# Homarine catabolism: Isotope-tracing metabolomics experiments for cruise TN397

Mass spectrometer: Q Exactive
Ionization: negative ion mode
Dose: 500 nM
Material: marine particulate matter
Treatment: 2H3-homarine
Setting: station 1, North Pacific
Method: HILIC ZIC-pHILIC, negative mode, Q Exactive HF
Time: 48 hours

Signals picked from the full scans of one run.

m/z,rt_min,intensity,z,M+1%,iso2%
80.0106,13.59,4.9e4,-,-,-
112.0142,13.62,5.3e4,-,-,-
61.0368,13.63,6.9e4,-,-,-
61.9981,13.66,7.4e4,-,-,-
122.0349,13.68,1.8e5,-,-,-
164.0458,13.68,4.9e4,-,-,-
100.0029,13.76,5.9e4,-,-,-
188.9539,13.77,6.2e4,-,-,-
211.9124,13.77,4.7e4,-,-,-
110.0349,13.79,2.2e5,-,-,-
137.0460,13.79,5.5e4,-,-,-
61.0016,13.80,2.9e5,-,-,-
122.0349,13.80,2.2e5,-,-,-
73.0157,13.80,4.6e4,-,-,-
94.0397,13.82,4.0e4,-,-,-
214.0807,13.83,8.4e4,-,-,-
134.9810,13.85,8.0e4,-,-,-
82.9598,13.85,5.7e4,-,-,-
179.0555,13.91,1.3e5,-,-,-
133.9842,13.91,7.9e4,-,-,-
61.0048,13.93,5.5e4,-,-,-
158.0463,13.94,5.5e4,-,-,-
161.0826,13.94,5.1e4,-,-,-
150.0300,13.94,4.0e4,-,-,-
150.9586,13.97,4.8e4,-,-,-
222.9147,13.99,4.3e4,-,-,-
122.0350,14.02,2.8e5,-,-,-
61.0041,14.02,7.2e4,-,-,-
200.0939,14.02,4.5e4,-,-,-
92.0243,14.04,4.7e5,-,-,-
82.0399,14.04,4.5e5,-,-,-
61.0036,14.04,7.0e4,-,-,-
280.9057,14.04,4.1e4,-,-,-
160.0620,14.04,4.1e4,-,-,-
190.9743,14.08,6.4e4,-,-,-
180.9575,14.11,7.4e4,-,-,-
118.0400,14.13,2.1e5,-,-,-
92.0495,14.13,1.2e5,-,-,-
210.0783,14.13,4.8e4,-,-,-
61.9981,14.15,1.0e5,-,-,-
214.0814,14.15,8.3e4,-,-,-
201.0779,14.15,5.8e4,-,-,-
82.9598,14.15,5.2e4,-,-,-
135.9700,14.15,4.0e4,-,-,-
144.9746,14.16,3.9e4,-,-,-
61.0010,14.18,3.6e5,-,-,-
72.0079,14.18,7.9e4,-,-,-
211.9123,14.18,4.4e4,-,-,-
147.0303,14.18,4.0e4,-,-,-
94.9631,14.22,4.3e4,-,-,-
61.0367,14.24,6.8e4,-,-,-
115.0291,14.24,3.9e4,-,-,-
61.0039,14.25,9.3e4,-,-,-
200.9860,14.25,5.8e4,-,-,-
71.0127,14.25,5.5e4,-,-,-
203.0932,14.25,5.2e4,-,-,-
122.0349,14.27,3.3e5,-,-,-
156.9424,14.27,1.0e5,-,-,-
61.0271,14.27,8.2e4,-,-,-
172.9762,14.27,7.5e4,-,-,-
150.0300,14.27,6.6e4,-,-,-
205.0352,14.27,5.8e4,-,-,-
146.0715,14.29,1.3e5,-,-,-
116.0243,14.29,1.2e5,-,-,-
214.9335,14.29,5.0e4,-,-,-
196.0624,14.29,4.3e4,-,-,-
117.0198,14.29,4.2e4,-,-,-
79.0289,14.29,4.2e4,-,-,-
204.0885,14.29,4.1e4,-,-,-
174.0780,14.29,4.1e4,-,-,-
259.0227,14.30,7.1e4,-,-,-
168.9805,14.30,6.4e4,-,-,-
222.9296,14.30,4.9e4,-,-,-
148.9610,14.32,2.1e5,-,-,-
228.0697,14.32,6.5e4,-,-,-
206.9521,14.33,7.9e4,-,-,-
160.0621,14.33,5.3e4,-,-,-
115.0503,14.33,4.9e4,-,-,-
116.0343,14.33,4.3e4,-,-,-
137.0459,14.33,4.3e4,-,-,-
115.0139,14.33,4.0e4,-,-,-
140.9647,14.35,1.3e5,-,-,-
211.9118,14.36,4.4e4,-,-,-
122.0349,14.38,2.8e5,-,-,-
171.0669,14.38,2.4e5,-,-,-
190.0730,14.38,9.0e4,-,-,-
146.0544,14.38,5.3e4,-,-,-
191.0569,14.38,4.5e4,-,-,-
132.9834,14.39,2.3e5,-,-,-
223.0459,14.41,1.3e5,-,-,-
61.0269,14.41,7.1e4,-,-,-
75.9934,14.43,1.5e5,-,-,-
61.0359,14.43,1.1e5,-,-,-
96.9589,14.44,1.9e5,-,-,-
61.0430,14.46,4.3e4,-,-,-
76.9902,14.47,1.4e5,-,-,-
152.0458,14.52,7.8e4,-,-,-
94.0035,14.52,7.3e4,-,-,-
81.0446,14.53,4.5e5,-,-,-
107.0433,14.53,3.6e5,-,-,-
90.0086,14.53,3.4e5,-,-,-
133.0510,14.53,3.4e5,-,-,-
97.0396,14.53,3.0e5,-,-,-
124.0506,14.53,2.8e5,-,-,-
186.0780,14.53,2.4e5,-,-,-
65.9974,14.53,2.2e5,-,-,-
162.0665,14.53,2.1e5,-,-,-
121.0397,14.53,1.9e5,-,-,-
125.0347,14.53,1.6e5,-,-,-
137.0347,14.53,1.6e5,-,-,-
96.0556,14.53,1.4e5,-,-,-
160.0508,14.53,1.4e5,-,-,-
119.0240,14.53,1.4e5,-,-,-
133.0397,14.53,1.3e5,-,-,-
146.0352,14.53,1.2e5,-,-,-
84.0191,14.53,1.2e5,-,-,-
113.0346,14.53,1.2e5,-,-,-
108.0556,14.53,1.1e5,-,-,-
94.0287,14.53,1.1e5,-,-,-
134.0714,14.53,1.0e5,-,-,-
73.0157,14.53,9.4e4,-,-,-
210.0783,14.53,9.4e4,-,-,-
140.0456,14.53,9.3e4,-,-,-
164.0458,14.53,9.3e4,-,-,-
98.0348,14.53,9.1e4,-,-,-
139.0504,14.53,8.8e4,-,-,-
120.0192,14.53,8.3e4,-,-,-
110.0430,14.53,8.0e4,-,-,-
202.0731,14.53,7.6e4,-,-,-
162.0778,14.53,6.8e4,-,-,-
174.0665,14.53,6.4e4,-,-,-
225.0892,14.53,5.3e4,-,-,-
123.0554,14.55,3.2e5,-,-,-
149.0460,14.55,1.8e5,-,-,-
144.0559,14.55,1.7e5,-,-,-
161.0461,14.55,1.4e5,-,-,-
177.0776,14.55,1.3e5,-,-,-
173.0826,14.55,1.2e5,-,-,-
127.0503,14.55,8.1e4,-,-,-
118.9410,14.56,3.3e5,-,-,-
61.1154,14.58,3.4e5,-,-,-
314.8752,14.65,4.3e5,-,-,-
226.8874,14.65,3.5e5,-,-,-
620.8504,14.67,4.7e5,-,-,-
111.0553,14.67,4.4e5,-,-,-
100.9591,14.67,4.3e5,-,-,-
294.8910,14.67,3.9e5,-,-,-
84.0080,14.69,4.2e5,-,-,-
412.8320,14.72,3.6e5,-,-,-
61.1154,14.73,4.8e5,-,-,-
88.0029,14.75,3.8e5,-,-,-
115.0754,14.76,4.7e5,-,-,-
158.0075,14.78,4.8e5,-,-,-
73.0283,14.81,3.7e5,-,-,-
93.0334,14.84,4.0e5,-,-,-
314.8749,14.84,3.2e5,-,-,-
61.9982,14.86,2.2e5,-,-,-
89.0233,14.86,2.0e5,-,-,-
232.8743,14.87,2.3e5,-,-,-
61.0360,14.90,2.1e5,-,-,-
144.0559,14.93,2.3e5,-,-,-
61.0271,14.93,1.9e5,-,-,-
249.9768,14.95,3.6e5,-,-,-
76.9688,14.95,1.9e5,-,-,-
214.0805,14.95,1.7e5,-,-,-
137.9398,14.95,1.5e5,-,-,-
90.0087,14.97,4.7e5,-,-,-
116.0244,14.98,2.6e5,-,-,-
96.7123,15.00,3.2e5,-,-,-
283.2645,15.00,1.4e5,-,-,-
118.9410,15.01,3.3e5,-,-,-
154.9648,15.01,1.8e5,-,-,-
117.0184,15.01,1.4e5,-,-,-
61.0368,15.01,9.9e4,-,-,-
128.0344,15.03,9.5e4,-,-,-
95.9790,15.06,1.8e5,-,-,-
174.0778,15.08,9.8e4,-,-,-
108.0386,15.08,9.5e4,-,-,-
129.0547,15.08,9.1e4,-,-,-
96.9776,15.08,8.9e4,-,-,-
255.2332,15.09,1.4e5,-,-,-
80.9157,15.09,1.2e5,-,-,-
132.0194,15.11,7.7e4,-,-,-
61.9981,15.13,1.3e5,-,-,-
203.0933,15.14,5.7e4,-,-,-
121.0590,15.14,4.4e4,-,-,-
110.0430,15.16,1.2e5,-,-,-
126.0300,15.16,4.3e4,-,-,-
146.0544,15.17,5.3e4,-,-,-
93.0003,15.17,4.7e4,-,-,-
125.0711,15.17,4.3e4,-,-,-
184.9756,15.22,1.3e5,-,-,-
68.0243,15.25,5.9e4,-,-,-
97.9721,15.25,5.1e4,-,-,-
237.1244,15.25,4.7e4,-,-,-
82.9598,15.27,6.3e4,-,-,-
128.9670,15.27,6.1e4,-,-,-
210.0591,15.29,1.5e5,-,-,-
61.0271,15.29,9.0e4,-,-,-
99.0077,15.29,4.4e4,-,-,-
134.9601,15.29,4.1e4,-,-,-
126.0299,15.30,6.2e4,-,-,-
191.0569,15.30,5.5e4,-,-,-
111.0077,15.30,4.6e4,-,-,-
183.0671,15.30,4.6e4,-,-,-
61.0013,15.32,4.4e5,-,-,-
214.0807,15.33,9.1e4,-,-,-
95.0603,15.33,5.8e4,-,-,-
115.0058,15.33,4.3e4,-,-,-
199.0735,15.33,4.1e4,-,-,-
133.0133,15.33,4.0e4,-,-,-
176.0460,15.35,6.3e4,-,-,-
119.0353,15.35,4.7e4,-,-,-
134.8937,15.35,4.0e4,-,-,-
96.0444,15.35,4.0e4,-,-,-
96.9416,15.36,5.0e4,-,-,-
93.0192,15.36,4.9e4,-,-,-
158.0352,15.36,4.3e4,-,-,-
191.0192,15.38,2.5e5,-,-,-
166.0536,15.38,1.6e5,-,-,-
85.0395,15.39,5.7e4,-,-,-
204.0886,15.39,4.6e4,-,-,-
113.0233,15.42,5.1e4,-,-,-
114.0550,15.44,4.3e4,-,-,-
155.0354,15.47,6.2e4,-,-,-
121.0591,15.47,5.0e4,-,-,-
119.0353,15.47,4.8e4,-,-,-
189.0401,15.49,7.1e4,-,-,-
129.0184,15.49,4.8e4,-,-,-
108.0444,15.49,4.3e4,-,-,-
173.0826,15.50,1.5e5,-,-,-
166.0616,15.50,1.4e5,-,-,-
140.0456,15.50,1.3e5,-,-,-
225.0892,15.50,8.9e4,-,-,-
180.0772,15.50,7.4e4,-,-,-
148.0621,15.50,6.9e4,-,-,-
125.0710,15.50,6.0e4,-,-,-
80.0242,15.50,5.9e4,-,-,-
94.0399,15.50,5.9e4,-,-,-
154.0613,15.50,5.0e4,-,-,-
215.0095,15.50,4.9e4,-,-,-
93.0276,15.50,4.6e4,-,-,-
141.0660,15.50,4.6e4,-,-,-
227.0576,15.50,4.3e4,-,-,-
102.0185,15.50,4.0e4,-,-,-
100.0393,15.52,1.1e5,-,-,-
135.0667,15.52,9.0e4,-,-,-
61.0010,15.54,3.9e5,-,-,-
230.1047,15.54,5.5e4,-,-,-
68.0243,15.54,4.3e4,-,-,-
200.0573,15.54,4.2e4,-,-,-
112.0505,15.54,4.1e4,-,-,-
173.0086,15.55,5.8e4,-,-,-
123.0302,15.57,4.7e4,-,-,-
117.0448,15.57,4.6e4,-,-,-
84.0443,15.57,4.4e4,-,-,-
119.0353,15.58,5.3e4,-,-,-
96.0192,15.58,4.3e4,-,-,-
108.0322,15.58,4.1e4,-,-,-
61.0173,15.60,4.2e5,-,-,-
116.0342,15.60,5.5e4,-,-,-
165.0407,15.60,5.1e4,-,-,-
121.0590,15.60,4.0e4,-,-,-
177.0412,15.60,3.9e4,-,-,-
158.0716,15.62,6.0e4,-,-,-
210.9079,15.63,7.6e4,-,-,-
80.0106,15.63,4.8e4,-,-,-
238.8786,15.63,4.6e4,-,-,-
214.0803,15.65,7.8e4,-,-,-
61.1153,15.66,2.2e5,-,-,-
175.0242,15.69,2.3e5,-,-,-
61.0270,15.69,1.0e5,-,-,-
237.8710,15.71,4.4e4,-,-,-
176.9320,15.72,7.6e4,-,-,-
228.0697,15.72,6.4e4,-,-,-
238.8699,15.76,4.6e4,-,-,-
172.9573,15.77,6.2e4,-,-,-
234.8721,15.77,5.6e4,-,-,-
97.0032,15.77,5.2e4,-,-,-
237.1243,15.77,5.0e4,-,-,-
61.0175,15.79,3.2e5,-,-,-
176.0823,15.79,5.6e4,-,-,-
61.0368,15.79,5.4e4,-,-,-
199.0620,15.79,4.9e4,-,-,-
117.0199,15.79,4.1e4,-,-,-
80.0242,15.80,5.5e4,-,-,-
240.8708,15.82,7.5e4,-,-,-
249.9703,15.84,8.4e4,-,-,-
122.0349,15.85,4.7e5,-,-,-
122.0713,15.85,6.1e4,-,-,-
188.0937,15.85,4.5e4,-,-,-
119.0353,15.85,4.4e4,-,-,-
165.0186,15.85,4.3e4,-,-,-
96.0444,15.85,4.2e4,-,-,-
68.0242,15.87,4.1e4,-,-,-
82.9598,15.90,4.7e4,-,-,-
61.0061,15.90,4.3e4,-,-,-
215.0095,15.90,4.1e4,-,-,-
117.0910,15.92,5.6e4,-,-,-
147.0556,15.92,4.7e4,-,-,-
143.0705,15.92,4.6e4,-,-,-
97.9720,15.92,4.5e4,-,-,-
148.0620,15.93,5.4e4,-,-,-
194.9302,15.95,8.3e4,-,-,-
137.0540,15.95,5.3e4,-,-,-
94.9631,15.96,5.2e4,-,-,-
61.0175,15.98,3.9e5,-,-,-
211.9122,15.98,5.1e4,-,-,-
61.1153,15.99,1.9e5,-,-,-
185.0462,16.01,4.3e4,-,-,-
144.9745,16.01,3.9e4,-,-,-
205.0727,16.03,6.1e4,-,-,-
115.0502,16.03,4.9e4,-,-,-
122.0349,16.04,4.7e5,-,-,-
107.0369,16.04,7.5e4,-,-,-
169.0512,16.04,6.7e4,-,-,-
117.0198,16.04,6.3e4,-,-,-
192.9097,16.04,4.4e4,-,-,-
152.0822,16.04,4.0e4,-,-,-
167.0568,16.06,4.3e4,-,-,-
93.0196,16.07,4.7e4,-,-,-
214.0808,16.09,8.6e4,-,-,-
123.0302,16.09,4.2e4,-,-,-
61.0012,16.11,2.6e5,-,-,-
153.0661,16.11,4.1e4,-,-,-
158.0352,16.12,5.6e4,-,-,-
103.0390,16.12,4.9e4,-,-,-
177.0411,16.12,4.1e4,-,-,-
94.9919,16.14,4.4e4,-,-,-
114.9331,16.14,4.2e4,-,-,-
100.0393,16.15,1.1e5,-,-,-
84.0443,16.15,4.5e4,-,-,-
85.0032,16.15,4.2e4,-,-,-
68.0242,16.15,4.0e4,-,-,-
94.9631,16.17,3.9e4,-,-,-
115.0046,16.18,4.4e4,-,-,-
228.0697,16.18,4.3e4,-,-,-
214.0803,16.20,8.8e4,-,-,-
211.0736,16.20,4.2e4,-,-,-
225.0892,16.21,7.6e4,-,-,-
222.9296,16.25,5.1e4,-,-,-
228.0697,16.29,8.1e4,-,-,-
61.0093,16.29,4.5e4,-,-,-
136.8907,16.29,4.3e4,-,-,-
92.9588,16.29,4.1e4,-,-,-
92.0247,16.31,3.9e5,-,-,-
139.0140,16.32,4.3e4,-,-,-
199.0621,16.35,6.3e4,-,-,-
149.0347,16.35,4.4e4,-,-,-
243.0998,16.35,4.3e4,-,-,-
61.0271,16.37,9.9e4,-,-,-
61.0360,16.39,9.9e4,-,-,-
147.0555,16.40,5.7e4,-,-,-
213.0888,16.40,5.5e4,-,-,-
93.0002,16.40,4.4e4,-,-,-
188.0937,16.40,4.2e4,-,-,-
137.0540,16.40,4.1e4,-,-,-
168.0772,16.42,4.7e4,-,-,-
103.0389,16.42,4.3e4,-,-,-
207.0883,16.42,4.1e4,-,-,-
135.0383,16.44,4.1e4,-,-,-
117.0194,16.45,1.0e5,-,-,-
85.0396,16.45,6.1e4,-,-,-
188.9540,16.45,4.4e4,-,-,-
83.0320,16.48,4.6e4,-,-,-
164.9387,16.48,4.1e4,-,-,-
123.0302,16.50,5.9e4,-,-,-
141.0296,16.50,5.7e4,-,-,-
119.0478,16.50,4.2e4,-,-,-
144.9745,16.53,4.7e4,-,-,-
243.0998,16.53,4.4e4,-,-,-
217.0729,16.53,4.2e4,-,-,-
61.1153,16.54,2.2e5,-,-,-
61.0368,16.54,7.4e4,-,-,-
149.0541,16.54,6.4e4,-,-,-
229.0842,16.54,4.6e4,-,-,-
201.0890,16.56,4.1e4,-,-,-
190.0617,16.58,4.9e4,-,-,-
126.0186,16.58,4.2e4,-,-,-
214.0803,16.59,9.0e4,-,-,-
94.9919,16.59,5.2e4,-,-,-
61.0270,16.61,8.2e4,-,-,-
115.0057,16.61,5.1e4,-,-,-
98.0236,16.62,3.1e5,-,-,-
94.0035,16.62,1.2e5,-,-,-
213.0889,16.62,7.1e4,-,-,-
108.0444,16.62,5.5e4,-,-,-
85.0031,16.62,4.9e4,-,-,-
162.0301,16.62,4.8e4,-,-,-
153.0297,16.62,4.8e4,-,-,-
131.0434,16.62,4.6e4,-,-,-
123.0666,16.62,4.2e4,-,-,-
119.0241,16.64,1.7e5,-,-,-
113.0345,16.64,1.7e5,-,-,-
107.0368,16.64,9.8e4,-,-,-
155.0355,16.64,6.7e4,-,-,-
167.0568,16.64,5.3e4,-,-,-
68.0242,16.64,5.1e4,-,-,-
61.0359,16.69,1.0e5,-,-,-
93.0447,16.69,6.4e4,-,-,-
